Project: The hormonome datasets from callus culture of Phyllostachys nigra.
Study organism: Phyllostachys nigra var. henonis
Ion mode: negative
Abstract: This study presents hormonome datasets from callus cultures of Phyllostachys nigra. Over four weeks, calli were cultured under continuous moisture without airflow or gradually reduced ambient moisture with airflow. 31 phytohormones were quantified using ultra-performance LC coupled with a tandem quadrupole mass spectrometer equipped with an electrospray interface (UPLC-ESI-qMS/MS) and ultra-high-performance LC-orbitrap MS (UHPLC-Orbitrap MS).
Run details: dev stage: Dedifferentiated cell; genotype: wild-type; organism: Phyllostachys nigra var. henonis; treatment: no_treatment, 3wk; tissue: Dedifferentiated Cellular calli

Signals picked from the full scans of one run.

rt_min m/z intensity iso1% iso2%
14.64 208.985 1.4e3 - -
14.64 214.003 1.6e3 - -
14.67 209.056 1.5e3 - -
14.70 214.145 2.4e6 - -
14.70 209.013 1.5e3 - -
14.76 214.088 2.0e3 - -
14.77 209.067 1.1e4 - -
14.84 214.072 1.5e3 - -
14.85 214.003 2.0e3 - -
14.85 214.036 9.5e2 - -
14.90 214.063 2.1e3 - -
14.91 209.101 6.7e4 - -
14.94 214.109 1.1e5 - -
15.01 214.003 2.1e3 - -
15.02 209.013 1.2e3 - -
15.07 214.145 7.4e4 - -
15.07 209.020 6.7e2 - -
15.11 209.082 2.9e4 - -
15.13 214.080 1.6e3 - -
15.14 208.985 1.5e3 - -
15.16 214.117 6.2e4 - -
15.19 214.149 4.8e5 - -
15.22 214.072 1.2e3 - -
15.23 209.119 2.3e4 - -
15.26 214.036 8.1e2 - -
15.33 214.080 1.3e3 - -
15.33 214.072 1.3e3 - -
15.33 214.036 9.0e2 - -
15.37 209.155 1.0e3 - -
15.39 209.013 1.1e3 - -
15.44 214.150 1.7e4 - -
15.49 209.155 1.4e3 - -
15.51 209.013 1.7e3 - -
15.52 214.091 6.6e3 - -
15.63 209.059 2.0e3 - -
15.67 214.154 2.4e3 - -
15.68 214.063 1.5e3 - -
15.73 209.155 1.0e3 - -
15.74 214.063 1.6e3 - -
15.75 209.057 1.6e3 - -
15.80 214.072 1.6e3 - -
15.81 214.081 1.2e3 - -
15.85 209.057 1.2e3 - -
15.86 209.020 6.6e2 - -
15.89 214.063 1.6e3 - -
15.90 214.003 1.7e3 - -
15.93 209.101 2.1e5 - -
15.97 209.057 1.5e3 - -
15.98 214.072 1.5e3 - -
15.99 214.181 1.8e3 - -
16.02 209.046 5.7e3 - -
16.02 208.985 1.6e3 - -
16.04 214.072 1.2e3 - -
16.04 214.036 9.3e2 - -
16.04 209.020 8.5e2 - -
16.05 209.013 1.7e3 - -
16.08 214.003 2.0e3 - -
16.10 209.072 1.2e4 - -
16.10 209.096 1.1e4 - -
16.13 209.082 2.6e5 - -
16.14 214.109 3.0e3 - -
16.14 209.101 4.8e5 - -
16.24 209.155 1.2e3 - -
16.26 214.072 1.6e3 - -
16.28 209.013 1.3e3 - -
16.29 209.057 1.5e3 - -
16.30 209.155 1.4e3 - -
16.33 214.003 1.6e3 - -
16.33 214.036 8.6e2 - -
16.35 214.072 1.5e3 - -
16.38 209.005 6.6e3 - -
16.39 214.072 1.3e3 - -
16.42 214.003 1.8e3 - -
16.47 214.145 1.8e5 - -
16.53 209.155 1.7e3 - -
16.56 209.014 1.3e3 - -
16.56 214.153 1.6e3 - -
16.59 214.072 1.5e3 - -
16.59 214.080 1.2e3 - -
16.59 209.057 2.3e3 - -
16.64 214.153 2.1e3 - -
16.67 209.013 1.6e3 - -
16.70 214.153 2.9e3 - -
16.72 214.072 1.3e3 - -
16.72 214.080 8.9e2 - -
16.77 214.063 2.0e3 - -
16.77 208.940 4.1e3 - -
16.78 214.072 1.3e3 - -
16.78 209.020 1.2e3 - -
16.80 214.003 1.9e3 - -
16.81 214.063 1.7e3 - -
16.82 214.036 8.4e2 - -
16.84 208.985 1.7e3 - -
16.85 209.155 1.5e3 - -
16.89 214.063 1.5e3 - -
16.91 214.072 1.3e3 - -
16.91 214.153 1.8e3 - -
16.92 208.984 1.4e3 - -
16.94 209.013 1.2e3 - -
17.03 333.229 2.8e3 - -
17.05 331.072 5.8e3 - -
17.06 333.183 1.4e4 - -
17.07 331.140 1.0e4 - -
17.10 333.023 2.1e3 - -
17.10 333.099 1.5e3 - -
17.12 333.219 1.6e3 - -
17.14 331.104 9.2e3 - -
17.16 333.208 3.2e3 - -
17.19 333.100 1.2e3 - -
17.21 333.111 2.4e3 - -
17.23 331.156 4.2e3 - -
17.24 331.167 7.2e3 - -
17.25 333.135 6.9e3 - -
17.26 331.119 8.5e3 - -
17.28 333.255 1.3e3 - -
17.28 331.249 5.5e4 - -
17.29 333.229 2.8e3 - -
17.35 331.266 5.4e3 - -
17.37 331.219 1.4e4 - -
17.42 331.156 5.3e3 - -
17.46 333.031 7.4e3 - -
17.46 333.219 2.2e3 - -
17.46 331.214 7.5e4 - -
17.50 333.245 4.0e4 - -
17.51 333.120 6.2e3 - -
17.51 331.240 5.5e6 - -
17.57 331.167 8.7e3 - -
17.57 333.192 2.4e4 - -
17.60 331.192 6.9e3 - -
17.61 333.156 7.0e3 - -
17.61 333.111 1.9e3 - -
17.62 331.203 2.0e3 - -
17.63 333.229 1.6e3 - -
17.64 330.984 1.5e3 - -
17.66 331.156 5.0e3 - -
17.69 333.245 2.7e4 - -
17.69 331.240 3.5e6 - -
17.73 331.000 1.5e4 - -
17.74 331.167 9.5e3 - -
17.76 333.182 3.5e3 - -
17.76 333.229 2.5e3 - -
17.81 331.131 2.2e3 - -
17.83 333.031 2.5e3 - -
17.85 331.260 1.1e4 - -
17.86 331.256 7.3e3 - -
17.88 333.050 1.4e3 - -
17.89 331.167 1.2e4 - -
17.91 331.177 8.3e4 - -
17.94 331.070 3.0e3 - -
17.95 333.219 2.1e3 - -
17.95 331.204 2.5e3 - -
17.98 331.132 2.1e3 - -
17.98 333.152 8.5e3 - -
18.00 331.192 2.3e3 - -
18.01 333.168 2.5e6 - -
18.03 331.249 6.2e4 - -
18.06 331.156 1.4e4 - -
18.11 331.204 1.7e3 - -
18.12 333.111 1.4e3 - -
18.13 333.156 5.8e3 - -
18.14 331.229 1.5e3 - -
18.17 333.219 1.4e3 - -
18.20 331.249 1.0e5 - -
18.20 330.984 1.3e3 - -
18.21 333.256 3.7e3 - -
18.23 333.050 1.9e3 - -
18.25 333.135 7.9e3 - -
18.26 331.177 5.9e4 - -
18.26 333.182 1.9e3 - -
18.28 333.075 2.9e3 - -
18.30 331.131 2.0e3 - -
18.32 330.984 1.5e3 - -
18.35 333.084 1.7e3 - -
18.36 331.155 1.3e4 - -
18.36 333.229 4.6e3 - -
18.41 331.192 1.6e3 - -
18.44 333.182 2.0e3 - -
18.45 331.167 3.4e3 - -
18.45 331.203 2.4e3 - -
18.49 331.131 2.6e3 - -
18.49 333.110 1.5e3 - -
18.49 333.219 1.3e3 - -
18.53 322.070 2.0e3 - -
18.61 328.120 2.0e3 - -
18.65 328.248 1.4e3 - -
18.68 328.177 1.3e4 - -
18.68 322.186 1.6e3 - -
18.75 328.222 6.6e5 - -
18.83 328.139 7.6e3 - -
18.86 322.115 1.3e3 - -
18.91 328.149 1.2e3 - -
18.96 328.104 1.6e3 - -
18.98 328.119 1.5e3 - -
18.99 322.188 1.6e3 - -
19.04 322.203 3.4e4 - -
19.07 328.149 3.1e3 - -
19.10 328.159 4.2e3 - -
19.11 322.130 6.8e3 - -
19.11 328.249 3.7e3 - -
19.15 322.094 2.8e3 - -
19.23 322.115 1.6e3 - -
19.27 328.119 2.3e3 - -
19.32 322.175 1.7e4 - -
19.32 328.140 5.3e3 - -
19.38 322.211 1.7e3 - -
19.40 328.232 8.0e3 - -
19.46 328.123 3.6e3 - -
19.50 322.130 1.5e4 - -
19.54 322.166 5.5e4 - -
19.55 328.223 4.4e6 - -
19.57 328.243 3.2e4 - -
19.57 328.191 4.4e3 - -
19.60 322.203 4.9e4 - -
19.63 322.115 1.6e3 - -
19.67 328.122 3.6e3 - -
19.71 328.177 3.6e3 - -
19.72 322.130 2.2e3 - -
19.74 328.243 3.3e3 - -
19.76 322.212 1.3e3 - -
19.78 322.166 7.0e3 - -
19.79 328.249 3.0e3 - -
19.83 322.175 1.0e4 - -
19.84 328.120 2.2e3 - -
19.88 322.130 1.8e3 - -
19.95 328.158 3.4e3 - -
19.95 328.120 1.5e3 - -
19.96 322.187 1.3e3 - -
19.98 322.211 3.5e3 - -
20.04 322.151 1.5e3 - -
20.06 322.136 1.6e4 - -
20.07 328.149 2.9e3 - -
20.18 322.093 1.1e3 - -
20.24 322.187 1.9e3 - -
20.30 328.177 2.6e3 - -
20.31 328.167 1.1e3 - -
20.33 322.115 1.2e3 - -
20.35 322.211 1.2e3 - -
20.37 328.177 1.8e3 - -
20.44 322.212 1.5e3 - -
20.47 328.177 1.7e3 - -
